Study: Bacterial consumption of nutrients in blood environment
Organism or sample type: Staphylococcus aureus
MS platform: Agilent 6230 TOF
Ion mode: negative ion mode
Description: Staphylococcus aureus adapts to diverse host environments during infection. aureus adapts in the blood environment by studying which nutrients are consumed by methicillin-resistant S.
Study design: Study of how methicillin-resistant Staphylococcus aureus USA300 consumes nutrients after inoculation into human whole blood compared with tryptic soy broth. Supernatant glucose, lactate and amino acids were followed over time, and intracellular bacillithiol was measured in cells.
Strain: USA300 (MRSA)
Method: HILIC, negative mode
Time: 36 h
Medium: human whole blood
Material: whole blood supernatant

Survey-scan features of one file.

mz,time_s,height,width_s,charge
290.929,1299,1.2e4,28,-
206.961,1299,8.8e3,7,-
309.891,1300,9.9e3,88,-
551.864,1300,8.1e3,29,-
393.891,1300,6.4e3,6,-
409.900,1301,6.5e3,8,-
111.883,1302,1.2e4,8,-
352.912,1303,1.2e4,24,-
612.839,1303,7.5e3,21,-
318.928,1304,1.9e4,22,-
354.916,1304,1.1e4,14,-
375.910,1305,1.2e4,96,-
265.949,1305,9.4e3,101,-
424.884,1305,8.8e3,14,-
403.874,1305,7.8e3,159,-
266.969,1305,7.3e3,12,-
498.844,1305,6.8e3,13,-
460.849,1305,6.7e3,9,-
386.878,1306,1.2e4,239,-
289.933,1306,1.2e4,10,-
236.942,1306,1.0e4,13,-
582.845,1306,9.9e3,11,-
419.859,1306,6.9e3,73,-
190.933,1308,7.0e3,8,-
212.951,1309,1.7e4,23,-
468.866,1309,7.6e3,10,-
335.898,1310,3.2e4,175,-
236.946,1310,1.1e4,13,-
486.860,1311,8.9e3,6,-
482.830,1311,7.2e3,32,-
268.972,1311,6.7e3,25,-
274.939,1313,2.0e4,17,-
336.912,1313,1.1e4,20,-
285.915,1313,9.0e3,11,-
344.917,1313,8.3e3,38,-
420.868,1313,8.2e3,14,-
460.856,1313,7.1e3,50,-
306.929,1313,6.6e3,66,-
342.990,1314,2.4e4,87,-
351.925,1314,1.4e4,7,-
484.869,1314,7.7e3,12,-
532.838,1315,9.0e3,31,-
398.906,1315,8.7e3,7,-
224.941,1315,6.4e3,34,-
393.896,1316,7.5e3,15,-
548.835,1316,6.5e3,10,-
367.882,1317,1.1e4,25,-
190.936,1317,7.8e3,41,-
530.826,1317,7.6e3,12,-
239.931,1317,6.9e3,70,-
420.860,1318,9.7e3,36,-
1022.546,1319,8.8e3,5,-
90.151,1320,1.3e4,30,-
336.907,1320,1.2e4,16,-
582.850,1320,1.1e4,18,-
436.881,1320,1.0e4,17,-
370.895,1321,2.2e4,490,-
409.896,1321,6.5e3,88,-
111.885,1322,1.2e4,8,-
437.874,1322,8.3e3,61,-
324.919,1322,6.9e3,17,-
211.950,1323,1.4e4,13,-
157.004,1323,7.5e3,52,-
567.859,1326,7.4e3,50,-
342.994,1327,2.2e4,6,-
290.927,1327,1.2e4,32,-
352.913,1327,1.1e4,15,-
257.933,1328,9.6e3,29,-
424.884,1328,8.4e3,9,-
320.900,1329,7.0e3,43,-
338.895,1330,8.8e3,208,-
1022.572,1330,8.6e3,10,-
371.883,1330,7.7e3,43,-
250.948,1330,7.1e3,38,-
268.973,1330,6.5e3,12,-
360.907,1331,1.4e4,10,-
359.913,1331,1.0e4,14,-
290.930,1332,1.2e4,8,-
443.895,1332,6.6e3,28,-
285.912,1333,1.1e4,128,-
552.860,1333,9.1e3,155,-
322.915,1333,6.9e3,7,-
354.912,1335,1.1e4,40,-
236.950,1335,1.1e4,10,-
340.912,1335,7.9e3,42,-
266.965,1335,7.0e3,13,-
486.865,1336,9.6e3,7,-
482.830,1336,7.0e3,15,-
351.922,1337,1.4e4,56,-
265.948,1337,8.5e3,7,-
268.969,1337,7.0e3,11,-
544.832,1337,6.4e3,46,-
458.884,1337,6.4e3,15,-
360.901,1339,1.3e4,7,-
436.882,1339,1.1e4,75,-
393.891,1339,7.3e3,31,-
327.861,1339,6.7e3,10,-
352.915,1340,1.2e4,72,-
258.924,1340,1.1e4,10,-
522.824,1340,1.1e4,76,-
424.882,1340,8.3e3,59,-
337.892,1340,8.2e3,189,-
239.934,1340,6.7e3,13,-
211.952,1341,1.3e4,9,-
336.906,1341,1.2e4,5,-
422.855,1341,1.0e4,28,1
466.866,1341,7.6e3,8,-
246.940,1341,7.5e3,83,-
258.920,1342,1.3e4,93,-
367.882,1342,1.0e4,39,-
342.925,1342,8.5e3,9,-
380.900,1342,7.1e3,18,-
498.836,1342,6.7e3,24,-
454.862,1344,1.1e4,12,-
205.960,1344,9.1e3,106,-
516.846,1344,6.5e3,15,-
283.937,1345,1.2e4,260,-
90.151,1346,1.2e4,16,-
464.845,1346,7.2e3,45,-
289.930,1347,1.1e4,20,-
548.839,1347,7.2e3,77,-
580.783,1347,6.4e3,77,-
342.988,1348,2.1e4,10,-
360.906,1348,1.4e4,16,-
460.853,1348,7.2e3,13,-
452.865,1349,8.6e3,31,-
444.873,1349,8.4e3,7,-
268.907,1350,8.5e3,25,-
466.876,1350,7.2e3,12,-
322.920,1350,6.9e3,8,-
458.880,1350,6.6e3,18,-
211.949,1351,1.2e4,6,-
446.870,1351,1.0e4,79,-
354.908,1351,1.0e4,11,-
246.940,1351,7.3e3,34,-
257.935,1352,9.7e3,21,-
340.911,1352,8.7e3,46,-
212.949,1353,1.6e4,13,-
460.861,1354,7.6e3,15,-
239.931,1354,7.1e3,83,-
1022.884,1354,6.7e3,7,-
379.905,1354,6.7e3,38,-
454.869,1355,1.4e4,82,-
274.999,1355,1.0e4,10,-
1038.008,1356,8.9e3,17,-
359.913,1357,1.0e4,31,-
324.912,1357,6.5e3,9,-
452.866,1358,8.2e3,68,-
371.882,1358,7.8e3,50,-
157.004,1358,7.3e3,18,-
290.928,1359,1.2e4,42,-
309.891,1359,9.7e3,81,-
1022.562,1360,8.8e3,12,-
393.897,1360,7.9e3,20,-
338.899,1360,7.2e3,10,-
266.965,1361,7.6e3,16,-
212.952,1362,1.6e4,4,-
354.914,1362,1.1e4,21,-
111.882,1363,1.1e4,7,-
388.886,1364,8.5e3,108,-
422.860,1365,1.1e4,37,-
536.856,1365,7.0e3,48,-
324.917,1365,6.6e3,23,-
1021.659,1366,1.2e4,18,-
265.950,1366,8.7e3,63,-
379.901,1366,7.0e3,18,-
250.950,1366,6.9e3,12,-
437.874,1368,8.5e3,61,-
320.901,1368,6.6e3,27,-
1021.642,1369,1.2e4,7,-
236.946,1369,1.0e4,32,-
498.841,1369,7.7e3,12,-
306.931,1369,7.5e3,17,-
466.871,1370,8.1e3,71,-
380.896,1370,7.7e3,31,-
429.889,1371,6.6e3,4,-
257.931,1372,9.5e3,9,-
360.903,1373,1.4e4,28,-
520.894,1374,1.8e4,10,-
212.951,1374,1.6e4,12,-
190.932,1375,8.1e3,6,-
482.837,1375,6.5e3,15,-
468.878,1376,7.7e3,7,-
250.949,1376,7.3e3,16,-
377.899,1377,6.6e3,18,-
336.906,1379,1.1e4,32,-
217.018,1379,9.7e3,118,-
438.879,1380,1.4e4,76,-
315.923,1381,1.0e4,90,-
420.867,1381,8.0e3,4,-
284.936,1382,1.8e4,161,-
252.921,1382,1.1e4,21,-
414.888,1382,9.1e3,98,-
498.849,1382,7.9e3,13,-
551.865,1383,8.1e3,32,-
393.892,1383,7.3e3,13,-
460.852,1383,6.6e3,13,-
212.953,1384,1.6e4,7,-
211.948,1384,1.2e4,6,-
359.908,1384,8.9e3,5,-
